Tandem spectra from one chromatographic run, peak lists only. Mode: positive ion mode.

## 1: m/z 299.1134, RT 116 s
msms <- data.frame(productMz = c(297.1296, 281.0917, 277.0383, 268.0691, 259.0695, 251.0893, 235.0896, 223.0980, 209.0880, 194.0550),
  rel_int = c(35, 10, 11, 100, 37, 12, 10, 11, 10, 23))

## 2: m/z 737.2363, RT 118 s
msms <- data.frame(productMz = c(533.0875, 517.1247, 501.1581, 499.6506, 499.1519, 498.6532, 498.1526, 262.1680, 259.0567, 185.0802),
  rel_int = c(9, 34, 26, 9, 13, 41, 100, 10, 22, 69))

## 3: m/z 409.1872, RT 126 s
msms <- data.frame(productMz = c(409.1915, 407.1904, 391.1952, 368.2283, 278.1607, 261.0675, 241.1419, 223.1075, 183.0960, 175.0911),
  rel_int = c(100, 10, 23, 3, 7, 3, 5, 3, 3, 3))

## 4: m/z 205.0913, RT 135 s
msms <- data.frame(productMz = c(205.0914, 189.0405, 187.0921, 185.0305, 183.0776, 149.0911, 141.0341, 139.0518, 139.0299, 127.1074),
  rel_int = c(100, 4, 5, 5, 16, 11, 3, 6, 3, 3))

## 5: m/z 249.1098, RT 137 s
msms <- data.frame(productMz = c(249.1086, 231.1334, 211.0055, 189.1224, 157.0797, 155.1068, 129.0692, 125.0912, 99.0451, 93.0681),
  rel_int = c(100, 6, 6, 7, 6, 8, 8, 9, 6, 6))

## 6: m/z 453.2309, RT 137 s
msms <- data.frame(productMz = c(453.2313, 451.2139, 435.2213, 307.1071, 271.1148, 267.1545, 251.1237, 241.0734, 225.1084, 221.1190),
  rel_int = c(100, 16, 16, 4, 6, 7, 7, 7, 6, 5))

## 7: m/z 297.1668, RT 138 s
msms <- data.frame(productMz = c(297.1681, 295.2061, 279.1189, 242.0207, 204.1065, 199.0941, 153.0904, 107.0848, 97.0630, 95.0508),
  rel_int = c(100, 4, 4, 4, 4, 5, 9, 4, 7, 4))

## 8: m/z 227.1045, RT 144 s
msms <- data.frame(productMz = c(227.1055, 209.1529, 209.1144, 205.0909, 191.1413, 183.0792, 169.0864, 151.1110, 123.0798, 99.0429),
  rel_int = c(100, 56, 11, 15, 21, 10, 10, 14, 10, 10))

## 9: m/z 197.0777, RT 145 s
msms <- data.frame(productMz = c(197.0794, 191.0251, 179.1044, 179.0200, 167.1049, 125.0947, 111.9887, 99.0367, 85.1027, 85.0584),
  rel_int = c(100, 18, 17, 16, 15, 11, 11, 11, 13, 14))

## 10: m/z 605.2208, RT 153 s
msms <- data.frame(productMz = c(605.2224, 603.2161, 602.7158, 602.2108, 521.1896, 308.1526, 267.1214, 251.1167, 250.1148, 249.1106),
  rel_int = c(100, 10, 13, 14, 3, 3, 3, 3, 4, 9))

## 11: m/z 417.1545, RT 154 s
msms <- data.frame(productMz = c(417.1563, 387.1389, 265.1421, 265.1127, 235.0996, 205.0865, 199.0982, 181.0468, 173.0578, 167.0698),
  rel_int = c(86, 17, 29, 16, 15, 20, 14, 35, 29, 100))

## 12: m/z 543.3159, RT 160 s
msms <- data.frame(productMz = c(541.2639, 540.2704, 343.1017, 284.1526, 283.1512, 281.1362, 225.1126, 181.0485, 167.0693, 123.0410),
  rel_int = c(14, 6, 5, 17, 100, 24, 5, 25, 8, 17))
